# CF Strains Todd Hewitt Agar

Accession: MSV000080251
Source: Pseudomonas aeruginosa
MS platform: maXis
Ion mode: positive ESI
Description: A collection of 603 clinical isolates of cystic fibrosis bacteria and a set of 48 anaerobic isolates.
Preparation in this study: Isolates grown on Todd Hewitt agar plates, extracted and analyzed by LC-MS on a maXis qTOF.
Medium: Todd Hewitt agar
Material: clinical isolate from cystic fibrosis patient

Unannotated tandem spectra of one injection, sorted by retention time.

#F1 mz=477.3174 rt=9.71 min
mass=477.317;height=100 mass=365.189;height=48 mass=311.290;height=40 mass=153.053;height=25 mass=312.295;height=12 mass=171.111;height=10 mass=254.169;height=10 mass=165.124;height=9 mass=135.120;height=9 mass=474.414;height=9 mass=251.069;height=8 mass=147.121;height=8 mass=251.123;height=8 mass=438.222;height=8 mass=139.072;height=8 mass=171.067;height=8 mass=207.092;height=8 mass=417.291;height=8 mass=417.323;height=8 mass=305.166;height=8 mass=457.995;height=8 mass=256.001;height=7 mass=292.048;height=7 mass=365.303;height=7 mass=417.434;height=7 mass=419.199;height=7 mass=225.176;height=7 mass=243.194;height=7 mass=367.190;height=7 mass=462.426;height=7 mass=474.300;height=7 mass=234.117;height=7 mass=306.167;height=7 mass=362.191;height=7 mass=403.316;height=7 mass=253.070;height=7

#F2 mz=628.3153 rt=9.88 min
mass=497.279;height=100 mass=498.282;height=56 mass=442.240;height=20 mass=628.320;height=18 mass=91.055;height=15 mass=499.283;height=12 mass=143.109;height=11 mass=398.338;height=11 mass=591.400;height=10 mass=89.050;height=10 mass=237.107;height=10 mass=454.370;height=10 mass=361.214;height=10 mass=387.274;height=10 mass=389.865;height=10 mass=201.128;height=10 mass=413.260;height=10 mass=459.299;height=10 mass=349.238;height=10 mass=293.191;height=9 mass=281.131;height=9 mass=242.285;height=9 mass=507.788;height=9 mass=207.133;height=9 mass=309.145;height=9 mass=516.294;height=9 mass=625.332;height=9 mass=356.212;height=9 mass=474.552;height=9 mass=237.147;height=8 mass=413.218;height=8 mass=117.092;height=8 mass=429.085;height=8 mass=260.162;height=8 mass=384.198;height=8 mass=278.169;height=8

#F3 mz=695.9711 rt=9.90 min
mass=551.504;height=100 mass=200.121;height=96 mass=552.505;height=66 mass=553.505;height=58 mass=87.044;height=36 mass=203.127;height=31 mass=413.267;height=28 mass=233.172;height=28 mass=258.163;height=24 mass=229.140;height=23 mass=273.182;height=22 mass=693.613;height=22 mass=157.121;height=21 mass=261.170;height=20 mass=204.129;height=20 mass=607.383;height=20 mass=319.214;height=19 mass=693.533;height=19 mass=417.234;height=16 mass=145.085;height=16 mass=323.284;height=16 mass=316.716;height=15 mass=197.019;height=14 mass=692.429;height=14 mass=146.087;height=14 mass=465.342;height=14 mass=179.217;height=14 mass=417.258;height=13 mass=404.215;height=13 mass=273.205;height=13 mass=324.812;height=13 mass=115.074;height=13 mass=306.192;height=13 mass=156.986;height=12 mass=626.088;height=12 mass=633.436;height=12

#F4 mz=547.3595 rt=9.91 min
mass=157.082;height=100 mass=413.264;height=94 mass=409.279;height=29 mass=414.265;height=26 mass=301.137;height=24 mass=153.108;height=21 mass=218.215;height=20 mass=135.956;height=18 mass=436.257;height=18 mass=473.288;height=18 mass=545.452;height=18 mass=419.509;height=18 mass=247.198;height=17 mass=248.131;height=16 mass=278.132;height=16 mass=471.219;height=16 mass=329.176;height=16 mass=324.142;height=15 mass=307.185;height=15 mass=263.182;height=15 mass=325.149;height=14 mass=332.206;height=14 mass=90.981;height=14 mass=249.130;height=14 mass=306.143;height=14 mass=419.273;height=14 mass=221.116;height=14 mass=419.892;height=14 mass=421.274;height=14 mass=85.915;height=14 mass=417.279;height=14 mass=388.723;height=13 mass=409.326;height=13 mass=233.093;height=13 mass=366.239;height=13 mass=390.269;height=13

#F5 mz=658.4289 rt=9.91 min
mass=658.428;height=100 mass=655.462;height=34 mass=656.465;height=20 mass=267.092;height=14 mass=309.192;height=13 mass=87.047;height=11 mass=117.120;height=11 mass=231.200;height=11 mass=292.154;height=11 mass=308.202;height=10 mass=248.117;height=10 mass=651.977;height=10 mass=591.492;height=9 mass=145.851;height=9 mass=118.092;height=9 mass=296.820;height=9 mass=271.270;height=9 mass=124.086;height=8 mass=395.221;height=8 mass=602.532;height=8 mass=625.342;height=8 mass=166.122;height=8 mass=242.293;height=8 mass=200.120;height=8 mass=414.269;height=8 mass=511.302;height=8 mass=233.737;height=8 mass=475.826;height=8 mass=493.435;height=8 mass=568.380;height=8 mass=260.160;height=7 mass=132.099;height=7 mass=157.021;height=7 mass=251.092;height=7 mass=359.258;height=7 mass=573.358;height=7

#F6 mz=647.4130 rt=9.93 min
mass=647.414;height=100 mass=645.457;height=22 mass=235.132;height=16 mass=236.134;height=15 mass=281.142;height=14 mass=588.392;height=14 mass=644.401;height=13 mass=175.111;height=13 mass=337.205;height=11 mass=426.914;height=11 mass=587.397;height=11 mass=263.130;height=11 mass=294.172;height=10 mass=471.188;height=10 mass=236.157;height=9 mass=127.144;height=9 mass=217.125;height=9 mass=477.266;height=9 mass=509.457;height=9 mass=221.116;height=9 mass=323.144;height=9 mass=589.386;height=9 mass=86.100;height=9 mass=221.149;height=9 mass=491.225;height=9 mass=152.071;height=9 mass=254.793;height=9 mass=418.255;height=8 mass=479.307;height=8 mass=82.943;height=8 mass=233.241;height=8 mass=589.436;height=8 mass=175.132;height=8 mass=322.159;height=8 mass=645.392;height=8 mass=123.120;height=8

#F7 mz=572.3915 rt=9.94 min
mass=572.390;height=100 mass=461.299;height=41 mass=248.125;height=40 mass=266.137;height=35 mass=460.261;height=30 mass=247.101;height=27 mass=400.242;height=26 mass=512.369;height=25 mass=331.240;height=23 mass=248.089;height=20 mass=461.392;height=19 mass=317.169;height=18 mass=513.369;height=17 mass=462.301;height=16 mass=359.231;height=16 mass=177.088;height=13 mass=239.052;height=12 mass=401.257;height=12 mass=373.238;height=12 mass=175.108;height=11 mass=219.114;height=11 mass=171.140;height=11 mass=288.119;height=11 mass=202.126;height=11 mass=267.147;height=11 mass=570.440;height=10 mass=377.230;height=10 mass=149.060;height=10 mass=167.105;height=9 mass=82.947;height=9 mass=130.157;height=9 mass=427.291;height=9 mass=486.368;height=9 mass=543.390;height=8 mass=93.115;height=8 mass=221.115;height=8

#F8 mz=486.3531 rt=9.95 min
mass=486.355;height=100 mass=374.230;height=56 mass=321.127;height=27 mass=269.877;height=25 mass=343.812;height=21 mass=86.101;height=21 mass=89.061;height=21 mass=391.208;height=21 mass=375.230;height=19 mass=194.092;height=19 mass=218.126;height=19 mass=138.129;height=19 mass=396.261;height=19 mass=99.046;height=18 mass=377.227;height=18 mass=378.181;height=18 mass=239.110;height=17 mass=136.083;height=17 mass=265.052;height=17 mass=244.094;height=17 mass=181.089;height=16 mass=228.226;height=16 mass=277.228;height=16 mass=174.144;height=16 mass=484.389;height=16 mass=421.245;height=15 mass=373.201;height=15 mass=417.365;height=15 mass=438.372;height=15 mass=176.154;height=14 mass=449.277;height=14 mass=470.351;height=14 mass=483.361;height=13 mass=166.927;height=13 mass=277.136;height=13 mass=283.272;height=12

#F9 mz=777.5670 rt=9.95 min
mass=777.567;height=100 mass=117.091;height=15 mass=184.074;height=15 mass=175.134;height=14 mass=607.393;height=14 mass=131.036;height=13 mass=288.193;height=11 mass=113.074;height=10 mass=643.466;height=10 mass=243.207;height=9 mass=698.428;height=9 mass=178.114;height=9 mass=249.151;height=9 mass=141.055;height=9 mass=518.387;height=8 mass=515.296;height=8 mass=247.119;height=8 mass=318.161;height=8 mass=613.295;height=8 mass=157.141;height=8 mass=233.174;height=8 mass=108.089;height=8 mass=132.105;height=8 mass=157.121;height=8 mass=229.146;height=8 mass=313.195;height=8 mass=490.353;height=8 mass=539.019;height=8 mass=316.221;height=7 mass=305.246;height=7 mass=156.093;height=7 mass=447.292;height=7 mass=317.969;height=7 mass=512.354;height=7 mass=434.207;height=7 mass=487.316;height=7

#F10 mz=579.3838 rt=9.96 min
mass=579.383;height=100 mass=577.376;height=44 mass=465.252;height=30 mass=149.134;height=22 mass=467.263;height=21 mass=577.520;height=17 mass=408.282;height=14 mass=407.272;height=14 mass=193.082;height=13 mass=305.837;height=12 mass=88.077;height=12 mass=468.262;height=12 mass=466.256;height=12 mass=137.024;height=11 mass=576.875;height=11 mass=171.109;height=11 mass=439.272;height=11 mass=465.312;height=10 mass=429.251;height=10 mass=464.330;height=10 mass=181.120;height=10 mass=298.336;height=10 mass=135.865;height=10 mass=253.111;height=10 mass=175.100;height=10 mass=336.221;height=10 mass=95.086;height=10 mass=211.097;height=9 mass=289.252;height=9 mass=226.079;height=9 mass=251.170;height=9 mass=498.304;height=9 mass=118.083;height=8 mass=164.168;height=8 mass=280.165;height=8 mass=298.143;height=8

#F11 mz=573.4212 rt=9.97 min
mass=573.423;height=100 mass=247.105;height=30 mass=202.125;height=25 mass=331.233;height=25 mass=460.274;height=17 mass=177.087;height=16 mass=241.070;height=14 mass=461.295;height=14 mass=571.428;height=13 mass=197.080;height=12 mass=359.231;height=12 mass=462.307;height=10 mass=221.044;height=9 mass=407.275;height=9 mass=332.214;height=9 mass=250.144;height=9 mass=331.163;height=8 mass=297.133;height=8 mass=360.213;height=8 mass=512.375;height=8 mass=400.249;height=7 mass=223.081;height=7 mass=248.131;height=7 mass=571.545;height=7 mass=248.094;height=7 mass=219.950;height=7 mass=239.079;height=7 mass=571.481;height=7 mass=333.251;height=6 mass=348.131;height=6 mass=442.301;height=6 mass=121.101;height=6 mass=571.911;height=6 mass=309.193;height=6 mass=459.362;height=6 mass=514.374;height=6

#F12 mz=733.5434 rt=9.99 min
mass=733.544;height=100 mass=184.073;height=37 mass=591.519;height=33 mass=195.005;height=21 mass=371.170;height=18 mass=713.565;height=18 mass=617.520;height=17 mass=324.307;height=16 mass=589.515;height=16 mass=95.086;height=16 mass=679.446;height=16 mass=302.722;height=15 mass=592.522;height=15 mass=254.254;height=14 mass=731.473;height=14 mass=260.171;height=14 mass=462.289;height=14 mass=572.491;height=14 mass=409.330;height=13 mass=589.452;height=13 mass=197.117;height=13 mass=327.274;height=13 mass=729.495;height=13 mass=731.518;height=12 mass=277.094;height=12 mass=280.275;height=12 mass=83.085;height=12 mass=417.251;height=12 mass=586.685;height=12 mass=704.673;height=12 mass=99.078;height=11 mass=365.129;height=11 mass=402.270;height=11 mass=442.740;height=11 mass=87.047;height=11 mass=97.103;height=11

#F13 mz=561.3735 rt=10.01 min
mass=561.373;height=100 mass=559.379;height=52 mass=449.250;height=38 mass=237.110;height=34 mass=559.517;height=34 mass=559.420;height=29 mass=451.258;height=25 mass=450.242;height=21 mass=515.320;height=20 mass=171.106;height=19 mass=218.138;height=19 mass=93.075;height=18 mass=184.892;height=17 mass=393.255;height=17 mass=177.086;height=17 mass=81.073;height=16 mass=139.074;height=16 mass=267.270;height=15 mass=109.064;height=15 mass=292.149;height=15 mass=421.228;height=15 mass=284.263;height=15 mass=286.176;height=14 mass=381.267;height=14 mass=396.015;height=14 mass=241.069;height=14 mass=383.301;height=14 mass=474.412;height=14 mass=197.075;height=13 mass=222.140;height=13 mass=254.064;height=13 mass=344.306;height=13 mass=231.121;height=13 mass=238.111;height=13 mass=248.907;height=13 mass=160.125;height=13

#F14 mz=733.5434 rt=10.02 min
mass=733.545;height=100 mass=591.535;height=31 mass=195.001;height=18 mass=617.513;height=17 mass=712.690;height=14 mass=117.094;height=13 mass=164.004;height=13 mass=220.133;height=13 mass=569.422;height=13 mass=592.533;height=13 mass=157.837;height=12 mass=320.334;height=12 mass=113.136;height=12 mass=456.210;height=12 mass=590.517;height=12 mass=730.015;height=12 mass=350.379;height=12 mass=564.339;height=12 mass=338.141;height=12 mass=411.388;height=12 mass=115.072;height=12 mass=343.809;height=12 mass=589.514;height=12 mass=731.431;height=12 mass=195.032;height=11 mass=294.277;height=11 mass=518.052;height=11 mass=397.238;height=11 mass=630.177;height=11 mass=431.325;height=11 mass=572.376;height=11 mass=311.252;height=10 mass=200.109;height=10 mass=233.114;height=10 mass=239.230;height=10 mass=240.230;height=10

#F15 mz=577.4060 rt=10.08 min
mass=577.406;height=100 mass=407.274;height=37 mass=363.250;height=19 mass=364.253;height=16 mass=408.275;height=11 mass=238.146;height=8 mass=379.238;height=7 mass=423.287;height=7 mass=237.147;height=6 mass=575.351;height=6 mass=219.208;height=5 mass=364.893;height=5 mass=371.159;height=5 mass=409.285;height=5 mass=249.130;height=5 mass=349.323;height=5 mass=429.267;height=5 mass=365.254;height=4 mass=87.045;height=4 mass=137.138;height=4 mass=228.169;height=4 mass=98.085;height=4 mass=254.153;height=4 mass=393.385;height=4 mass=436.103;height=4 mass=211.135;height=4 mass=317.247;height=4 mass=333.159;height=4 mass=446.266;height=4 mass=266.137;height=4 mass=421.298;height=4 mass=153.051;height=4 mass=197.125;height=4 mass=154.125;height=4 mass=205.083;height=4 mass=251.126;height=4

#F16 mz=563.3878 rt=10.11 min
mass=563.390;height=100 mass=349.231;height=69 mass=561.326;height=61 mass=561.395;height=26 mass=408.282;height=24 mass=379.245;height=22 mass=282.279;height=20 mass=350.237;height=18 mass=197.114;height=16 mass=560.378;height=15 mass=118.090;height=15 mass=195.118;height=14 mass=407.276;height=14 mass=458.276;height=14 mass=500.410;height=14 mass=153.125;height=14 mass=202.133;height=13 mass=424.324;height=13 mass=315.193;height=12 mass=211.089;height=12 mass=263.085;height=12 mass=307.149;height=12 mass=387.321;height=12 mass=420.230;height=12 mass=176.064;height=11 mass=280.172;height=11 mass=427.322;height=11 mass=438.248;height=11 mass=560.501;height=11 mass=434.282;height=11 mass=448.309;height=11 mass=181.082;height=11 mass=210.104;height=11 mass=299.296;height=11 mass=371.263;height=11 mass=391.279;height=11

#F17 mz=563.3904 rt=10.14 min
mass=563.388;height=100 mass=349.230;height=30 mass=561.331;height=28 mass=237.147;height=18 mass=395.272;height=14 mass=227.090;height=14 mass=295.141;height=13 mass=282.272;height=12 mass=408.278;height=12 mass=111.117;height=12 mass=376.228;height=12 mass=403.372;height=12 mass=89.057;height=12 mass=407.273;height=12 mass=375.249;height=11 mass=311.179;height=11 mass=418.227;height=11 mass=349.297;height=11 mass=379.241;height=11 mass=173.128;height=10 mass=517.248;height=10 mass=312.907;height=10 mass=336.229;height=10 mass=561.456;height=10 mass=133.060;height=10 mass=281.295;height=10 mass=559.467;height=10 mass=518.551;height=9 mass=350.245;height=9 mass=233.151;height=9 mass=261.118;height=9 mass=270.117;height=9 mass=163.148;height=9 mass=202.965;height=9 mass=229.152;height=9 mass=295.055;height=9

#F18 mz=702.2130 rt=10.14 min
mass=355.071;height=100 mass=371.100;height=46 mass=357.064;height=45 mass=223.063;height=45 mass=356.071;height=39 mass=359.028;height=37 mass=698.946;height=31 mass=297.080;height=29 mass=299.058;height=28 mass=341.015;height=25 mass=445.122;height=25 mass=360.025;height=25 mass=225.045;height=24 mass=429.088;height=23 mass=285.011;height=20 mass=281.052;height=17 mass=149.042;height=17 mass=298.081;height=16 mass=207.028;height=16 mass=362.023;height=16 mass=430.085;height=15 mass=372.104;height=14 mass=699.985;height=14 mass=224.062;height=13 mass=300.062;height=13 mass=342.016;height=13 mass=351.310;height=11 mass=286.010;height=11 mass=655.922;height=11 mass=133.087;height=10 mass=148.070;height=10 mass=529.355;height=10 mass=698.442;height=10 mass=123.117;height=10 mass=620.896;height=10 mass=241.783;height=10

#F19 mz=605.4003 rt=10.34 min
mass=605.399;height=100 mass=603.433;height=89 mass=602.436;height=70 mass=225.074;height=33 mass=433.288;height=29 mass=545.380;height=23 mass=491.322;height=21 mass=547.400;height=16 mass=546.382;height=16 mass=548.399;height=15 mass=434.291;height=14 mass=207.067;height=14 mass=197.076;height=13 mass=493.321;height=12 mass=179.067;height=12 mass=407.273;height=12 mass=190.077;height=10 mass=324.295;height=10 mass=495.318;height=9 mass=603.556;height=9 mass=435.265;height=9 mass=322.194;height=9 mass=271.810;height=9 mass=493.272;height=9 mass=161.052;height=9 mass=551.329;height=9 mass=153.094;height=8 mass=360.173;height=8 mass=495.278;height=8 mass=207.092;height=8 mass=224.752;height=8 mass=439.196;height=8 mass=389.259;height=8 mass=490.313;height=8 mass=588.617;height=8 mass=602.515;height=8

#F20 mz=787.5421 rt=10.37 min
mass=787.541;height=100 mass=617.506;height=29 mass=594.419;height=23 mass=785.514;height=23 mass=727.519;height=23 mass=128.015;height=22 mass=728.520;height=22 mass=229.143;height=21 mass=705.530;height=21 mass=257.833;height=21 mass=785.475;height=20 mass=330.240;height=19 mass=417.209;height=18 mass=357.161;height=17 mass=193.126;height=17 mass=786.022;height=17 mass=219.173;height=16 mass=317.213;height=16 mass=359.218;height=16 mass=613.472;height=16 mass=729.596;height=16 mass=87.080;height=15 mass=437.253;height=15 mass=706.528;height=15 mass=784.213;height=15 mass=178.117;height=15 mass=288.208;height=15 mass=275.949;height=15 mass=737.516;height=15 mass=305.989;height=14 mass=601.477;height=14 mass=760.552;height=14 mass=132.098;height=14 mass=467.217;height=14 mass=675.412;height=14 mass=738.488;height=14

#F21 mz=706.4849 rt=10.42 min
mass=706.486;height=100 mass=260.164;height=35 mass=646.470;height=27 mass=130.159;height=26 mass=704.554;height=21 mass=663.452;height=20 mass=607.383;height=19 mass=505.336;height=19 mass=371.161;height=18 mass=284.266;height=16 mass=647.464;height=16 mass=703.424;height=15 mass=311.182;height=15 mass=344.189;height=15 mass=703.462;height=14 mass=184.069;height=14 mass=563.500;height=14 mass=325.802;height=14 mass=157.096;height=13 mass=244.156;height=13 mass=496.252;height=13 mass=123.117;height=13 mass=306.136;height=13 mass=537.486;height=13 mass=604.681;height=12 mass=107.965;height=12 mass=299.061;height=12 mass=704.966;height=12 mass=101.100;height=12 mass=118.084;height=12 mass=145.081;height=12 mass=382.232;height=12 mass=648.467;height=12 mass=127.977;height=12 mass=203.064;height=12 mass=245.189;height=12

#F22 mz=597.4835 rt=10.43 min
mass=264.122;height=100 mass=265.125;height=54 mass=282.132;height=45 mass=190.122;height=33 mass=376.170;height=30 mass=133.090;height=27 mass=488.298;height=26 mass=595.379;height=24 mass=220.093;height=23 mass=236.125;height=20 mass=262.113;height=20 mass=283.135;height=19 mass=595.459;height=18 mass=192.136;height=17 mass=165.132;height=17 mass=328.340;height=16 mass=419.237;height=16 mass=314.216;height=15 mass=221.078;height=15 mass=280.109;height=15 mass=570.130;height=15 mass=243.858;height=15 mass=269.123;height=15 mass=315.292;height=15 mass=444.302;height=14 mass=488.356;height=14 mass=343.131;height=14 mass=167.830;height=14 mass=163.107;height=14 mass=253.181;height=14 mass=109.065;height=14 mass=243.290;height=14 mass=266.124;height=14 mass=311.298;height=14 mass=219.120;height=13 mass=340.408;height=13

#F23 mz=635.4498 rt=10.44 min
mass=635.446;height=100 mass=633.432;height=49 mass=353.228;height=27 mass=409.182;height=23 mass=522.305;height=22 mass=311.287;height=18 mass=521.312;height=18 mass=498.278;height=15 mass=237.113;height=13 mass=363.171;height=13 mass=355.080;height=13 mass=437.212;height=12 mass=633.548;height=12 mass=403.312;height=11 mass=518.433;height=11 mass=632.409;height=11 mass=523.335;height=11 mass=524.318;height=11 mass=174.131;height=11 mass=406.084;height=11 mass=597.094;height=11 mass=523.373;height=10 mass=522.346;height=10 mass=549.343;height=10 mass=419.225;height=10 mass=619.391;height=10 mass=177.118;height=10 mass=577.444;height=10 mass=297.063;height=10 mass=307.115;height=10 mass=519.287;height=10 mass=201.224;height=9 mass=497.369;height=9 mass=289.215;height=9 mass=495.212;height=9 mass=330.339;height=9

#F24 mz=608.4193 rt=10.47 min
mass=608.419;height=100 mass=606.408;height=74 mass=495.294;height=67 mass=605.400;height=63 mass=383.173;height=53 mass=225.077;height=34 mass=545.378;height=33 mass=281.042;height=28 mass=441.325;height=27 mass=493.274;height=27 mass=381.149;height=26 mass=381.262;height=26 mass=510.340;height=26 mass=208.104;height=25 mass=181.953;height=25 mass=191.066;height=24 mass=421.298;height=24 mass=135.083;height=23 mass=373.761;height=23 mass=493.365;height=23 mass=181.082;height=23 mass=225.042;height=22 mass=283.259;height=22 mass=605.743;height=22 mass=127.102;height=22 mass=287.891;height=22 mass=494.288;height=22 mass=256.081;height=21 mass=135.005;height=21 mass=203.169;height=21 mass=249.124;height=20 mass=307.111;height=20 mass=324.988;height=20 mass=393.248;height=20 mass=326.190;height=20 mass=529.427;height=19

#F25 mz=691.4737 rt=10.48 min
mass=691.477;height=100 mass=688.483;height=52 mass=689.462;height=39 mass=551.499;height=26 mass=552.510;height=23 mass=477.321;height=21 mass=379.241;height=20 mass=689.505;height=20 mass=239.239;height=16 mass=549.377;height=14 mass=389.198;height=13 mass=521.340;height=13 mass=497.280;height=13 mass=226.138;height=13 mass=282.279;height=13 mass=550.381;height=12 mass=342.355;height=12 mass=531.361;height=12 mass=317.215;height=12 mass=574.258;height=11 mass=183.102;height=11 mass=414.706;height=11 mass=672.434;height=11 mass=307.220;height=10 mass=552.217;height=10 mass=311.256;height=10 mass=393.275;height=10 mass=111.117;height=9 mass=478.324;height=9 mass=309.131;height=9 mass=271.938;height=9 mass=302.346;height=9 mass=320.833;height=9 mass=687.468;height=9 mass=215.136;height=9 mass=380.234;height=9

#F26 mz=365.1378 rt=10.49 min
mass=97.103;height=100 mass=348.276;height=91 mass=183.184;height=89 mass=90.977;height=81 mass=284.288;height=73 mass=347.198;height=69 mass=312.327;height=65 mass=363.176;height=56 mass=294.284;height=55 mass=306.153;height=55 mass=347.168;height=49 mass=234.829;height=41 mass=271.191;height=41 mass=264.137;height=37

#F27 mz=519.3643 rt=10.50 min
mass=519.369;height=100 mass=407.239;height=33 mass=517.369;height=21 mass=295.119;height=19 mass=298.339;height=19 mass=463.281;height=16 mass=517.456;height=14 mass=516.363;height=13 mass=364.162;height=13 mass=484.345;height=13 mass=260.159;height=13 mass=132.108;height=12 mass=446.299;height=12 mass=126.044;height=12 mass=297.200;height=12 mass=363.168;height=12 mass=461.443;height=12 mass=206.898;height=11 mass=233.184;height=11 mass=177.073;height=11 mass=412.300;height=11 mass=420.886;height=11 mass=249.079;height=10 mass=516.441;height=10 mass=83.088;height=10 mass=251.047;height=10 mass=391.302;height=10 mass=517.822;height=10 mass=235.167;height=10 mass=447.291;height=10 mass=135.113;height=9 mass=307.115;height=9 mass=516.324;height=9 mass=99.123;height=9 mass=176.067;height=9 mass=517.279;height=9

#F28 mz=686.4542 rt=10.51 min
mass=686.449;height=100 mass=683.494;height=71 mass=684.499;height=46 mass=519.369;height=27 mass=683.435;height=19 mass=143.108;height=18 mass=244.162;height=16 mass=99.082;height=16 mass=258.167;height=16 mass=175.132;height=16 mass=215.148;height=15 mass=597.395;height=14 mass=613.398;height=14 mass=617.521;height=14 mass=380.761;height=13 mass=520.368;height=13 mass=287.193;height=13 mass=209.200;height=12 mass=247.826;height=12 mass=233.172;height=12 mass=316.207;height=12 mass=186.118;height=12 mass=229.137;height=12 mass=313.698;height=11 mass=565.955;height=11 mass=339.297;height=11 mass=226.948;height=11 mass=337.122;height=11 mass=683.585;height=11 mass=61.947;height=11 mass=87.047;height=11 mass=466.234;height=11 mass=525.354;height=10 mass=204.133;height=10 mass=293.187;height=10 mass=495.849;height=10

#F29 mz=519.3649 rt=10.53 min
mass=519.366;height=100 mass=407.240;height=23 mass=517.385;height=16 mass=517.462;height=14 mass=517.336;height=11 mass=404.339;height=11 mass=235.164;height=10 mass=429.292;height=10 mass=295.111;height=9 mass=168.157;height=9 mass=176.135;height=9 mass=475.244;height=9 mass=492.159;height=9 mass=516.455;height=9 mass=337.918;height=9 mass=478.300;height=9 mass=135.122;height=8 mass=90.041;height=8 mass=142.936;height=8 mass=408.247;height=8 mass=167.107;height=8 mass=431.300;height=8 mass=119.081;height=8 mass=153.085;height=8 mass=431.420;height=8 mass=472.297;height=7 mass=300.069;height=7 mass=227.137;height=7 mass=364.358;height=7 mass=429.259;height=7 mass=358.146;height=7 mass=409.250;height=7 mass=462.353;height=7 mass=189.161;height=7 mass=197.131;height=7 mass=517.292;height=7

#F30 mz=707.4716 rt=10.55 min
mass=707.467;height=100 mass=646.460;height=37 mass=705.490;height=32 mass=371.163;height=24 mass=595.342;height=23 mass=267.121;height=19 mass=705.449;height=18 mass=622.431;height=17 mass=607.390;height=17 mass=591.530;height=16 mass=313.325;height=15 mass=380.760;height=15 mass=608.395;height=14 mass=594.357;height=14 mass=495.283;height=14 mass=173.169;height=14 mass=287.183;height=14 mass=705.956;height=14 mass=663.206;height=13 mass=704.476;height=13 mass=451.230;height=13 mass=647.469;height=13 mass=226.054;height=12 mass=295.120;height=12 mass=704.491;height=12 mass=651.550;height=12 mass=123.091;height=12 mass=205.114;height=12 mass=435.235;height=11 mass=446.270;height=11 mass=530.460;height=11 mass=175.129;height=11 mass=186.124;height=11 mass=189.163;height=11 mass=311.168;height=11 mass=422.200;height=11

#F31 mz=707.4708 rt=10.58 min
mass=707.469;height=100 mass=646.461;height=34 mass=624.480;height=25 mass=463.293;height=18 mass=705.452;height=17 mass=371.154;height=17 mass=705.593;height=16 mass=157.120;height=15 mass=704.457;height=15 mass=371.235;height=14 mass=550.402;height=14 mass=449.272;height=14 mass=309.231;height=13 mass=681.966;height=13 mass=125.061;height=13 mass=480.358;height=12 mass=495.256;height=12 mass=169.045;height=12 mass=664.465;height=12 mass=101.094;height=12 mass=705.386;height=12 mass=564.509;height=12 mass=199.109;height=11 mass=290.148;height=11 mass=563.384;height=11 mass=215.139;height=11 mass=311.118;height=11 mass=704.500;height=11 mass=295.177;height=11 mass=427.181;height=10 mass=638.779;height=10 mass=380.279;height=10 mass=574.418;height=10 mass=265.100;height=10 mass=271.096;height=10 mass=275.235;height=10

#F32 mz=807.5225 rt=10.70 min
mass=807.519;height=100 mass=117.094;height=27 mass=233.175;height=22 mass=805.500;height=19 mass=805.541;height=17 mass=364.225;height=17 mass=312.179;height=17 mass=481.282;height=16 mass=221.060;height=15 mass=705.543;height=14 mass=747.497;height=14 mass=313.304;height=14 mass=197.089;height=14 mass=291.226;height=14 mass=330.334;height=14 mass=289.197;height=14 mass=251.122;height=13 mass=250.110;height=13 mass=260.163;height=13 mass=323.144;height=13 mass=472.993;height=13 mass=559.118;height=12 mass=161.120;height=12 mass=175.129;height=12 mass=421.244;height=12 mass=276.156;height=12 mass=223.060;height=12 mass=274.181;height=12 mass=291.080;height=12 mass=479.261;height=12 mass=550.288;height=12 mass=601.507;height=12 mass=739.499;height=12 mass=258.165;height=11 mass=294.693;height=11 mass=371.158;height=11

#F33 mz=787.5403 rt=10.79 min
mass=787.546;height=100 mass=785.502;height=39 mass=727.528;height=31 mass=728.528;height=30 mass=786.019;height=27 mass=617.513;height=25 mass=458.178;height=22 mass=215.165;height=19 mass=706.539;height=18 mass=186.130;height=18 mass=100.079;height=17 mass=145.083;height=16 mass=591.530;height=16 mass=115.081;height=16 mass=307.135;height=16 mass=785.194;height=16 mass=132.105;height=16 mass=561.528;height=16 mass=107.971;height=15 mass=166.091;height=15 mass=646.480;height=15 mass=138.127;height=15 mass=203.119;height=15 mass=784.442;height=15 mass=594.415;height=15 mass=593.359;height=14 mass=721.602;height=14 mass=758.037;height=14 mass=281.138;height=14 mass=446.278;height=14 mass=547.484;height=14 mass=485.334;height=14 mass=93.069;height=13 mass=184.892;height=13 mass=515.354;height=13 mass=529.233;height=13

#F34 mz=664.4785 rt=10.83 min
mass=662.494;height=100 mass=664.479;height=56 mass=550.367;height=20 mass=311.291;height=17 mass=607.427;height=15 mass=380.198;height=14 mass=117.091;height=13 mass=427.260;height=13 mass=662.354;height=13 mass=313.213;height=12 mass=296.300;height=12 mass=397.271;height=12 mass=551.346;height=12 mass=577.554;height=11 mass=266.141;height=11 mass=205.108;height=11 mass=429.197;height=11 mass=552.348;height=11 mass=278.150;height=10 mass=375.215;height=10 mass=438.277;height=10 mass=583.095;height=10 mass=440.254;height=10 mass=488.097;height=10 mass=268.188;height=10 mass=213.115;height=10 mass=378.224;height=10 mass=219.177;height=10 mass=409.238;height=10 mass=124.041;height=9 mass=417.244;height=9 mass=551.386;height=9 mass=609.334;height=9 mass=216.923;height=9 mass=254.172;height=9 mass=273.185;height=9

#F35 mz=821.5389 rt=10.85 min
mass=821.540;height=100 mass=817.566;height=33 mass=215.142;height=32 mass=819.529;height=31 mass=260.163;height=24 mass=737.496;height=23 mass=762.509;height=22 mass=818.571;height=21 mass=391.200;height=19 mass=87.043;height=18 mass=786.008;height=18 mass=815.773;height=17 mass=290.142;height=17 mass=388.237;height=17 mass=365.228;height=16 mass=117.092;height=16 mass=150.051;height=16 mass=694.609;height=16 mass=177.118;height=15 mass=283.118;height=15 mass=208.890;height=15 mass=175.132;height=15 mass=237.107;height=15 mass=266.113;height=15 mass=331.213;height=15 mass=342.840;height=14 mass=375.322;height=14 mass=763.675;height=14 mass=819.666;height=14 mass=422.200;height=14 mass=800.622;height=14 mass=819.585;height=14 mass=170.945;height=13 mass=445.292;height=13 mass=617.398;height=13 mass=131.159;height=13

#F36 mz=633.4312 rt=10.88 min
mass=633.432;height=100 mass=521.308;height=54 mass=461.325;height=15 mass=631.457;height=10 mass=522.315;height=10 mass=630.531;height=9 mass=523.309;height=8 mass=132.103;height=7 mass=225.107;height=6 mass=343.230;height=6 mass=233.177;height=6 mass=497.286;height=6 mass=127.041;height=6 mass=465.244;height=6 mass=177.168;height=6 mass=462.319;height=6 mass=519.396;height=6 mass=435.367;height=6 mass=477.337;height=6 mass=99.080;height=6 mass=221.137;height=6 mass=631.620;height=6 mass=630.107;height=5 mass=630.474;height=5 mass=89.060;height=5 mass=621.409;height=5 mass=240.054;height=5 mass=303.061;height=5 mass=590.176;height=5 mass=403.275;height=5 mass=631.399;height=5 mass=305.211;height=5 mass=494.397;height=5 mass=625.052;height=5 mass=200.075;height=5 mass=525.335;height=5

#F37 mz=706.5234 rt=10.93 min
mass=706.525;height=100 mass=594.400;height=31 mass=595.401;height=27 mass=702.507;height=26 mass=703.513;height=23 mass=482.267;height=20 mass=436.260;height=18 mass=438.291;height=18 mass=704.470;height=18 mass=437.283;height=13 mass=561.434;height=12 mass=264.018;height=12 mass=186.125;height=12 mass=467.330;height=11 mass=586.306;height=11 mass=199.109;height=11 mass=261.169;height=11 mass=353.149;height=11 mass=560.412;height=11 mass=704.514;height=11 mass=331.212;height=11 mass=620.519;height=11 mass=700.532;height=11 mass=267.102;height=11 mass=596.395;height=11 mass=703.441;height=11 mass=636.466;height=11 mass=704.461;height=11 mass=157.103;height=10 mass=591.491;height=10 mass=702.431;height=10 mass=194.081;height=10 mass=537.503;height=10 mass=145.086;height=10 mass=295.154;height=10 mass=389.248;height=10

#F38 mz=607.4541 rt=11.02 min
mass=607.451;height=100 mass=605.444;height=34 mass=605.382;height=27 mass=437.325;height=25 mass=286.177;height=18 mass=233.124;height=17 mass=431.252;height=16 mass=588.012;height=16 mass=420.308;height=15 mass=323.220;height=15 mass=363.271;height=15 mass=381.257;height=14 mass=355.298;height=14 mass=604.721;height=14 mass=604.460;height=14 mass=193.122;height=13 mass=235.128;height=13 mass=310.311;height=13 mass=282.278;height=13 mass=135.003;height=12 mass=245.034;height=12 mass=568.879;height=12 mass=308.786;height=12 mass=526.331;height=12 mass=225.123;height=12 mass=548.994;height=12 mass=589.391;height=12 mass=297.119;height=12 mass=212.139;height=11 mass=389.253;height=11 mass=409.292;height=11 mass=517.425;height=11 mass=552.372;height=11 mass=207.056;height=11 mass=385.247;height=11 mass=505.842;height=11

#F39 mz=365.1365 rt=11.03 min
mass=363.241;height=100 mass=86.096;height=99 mass=358.934;height=83 mass=169.108;height=82 mass=349.308;height=79 mass=158.097;height=73 mass=166.158;height=69 mass=183.183;height=56 mass=324.336;height=56 mass=349.339;height=55 mass=162.051;height=34

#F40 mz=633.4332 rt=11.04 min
mass=633.433;height=100 mass=521.307;height=32 mass=409.184;height=24 mass=631.399;height=19 mass=630.640;height=9 mass=522.312;height=9 mass=217.106;height=9 mass=579.378;height=9 mass=393.188;height=9 mass=519.158;height=8 mass=109.102;height=8 mass=241.073;height=8 mass=175.108;height=8 mass=88.913;height=8 mass=396.431;height=8 mass=467.195;height=8 mass=477.345;height=8 mass=523.315;height=8 mass=595.007;height=8 mass=208.126;height=7 mass=500.775;height=7 mass=576.561;height=7 mass=196.094;height=7 mass=319.222;height=7 mass=410.187;height=7 mass=465.240;height=7 mass=628.403;height=7 mass=631.439;height=7 mass=130.175;height=7 mass=353.232;height=7 mass=403.245;height=7 mass=153.194;height=7 mass=279.112;height=7 mass=359.800;height=7 mass=615.607;height=7 mass=223.056;height=7
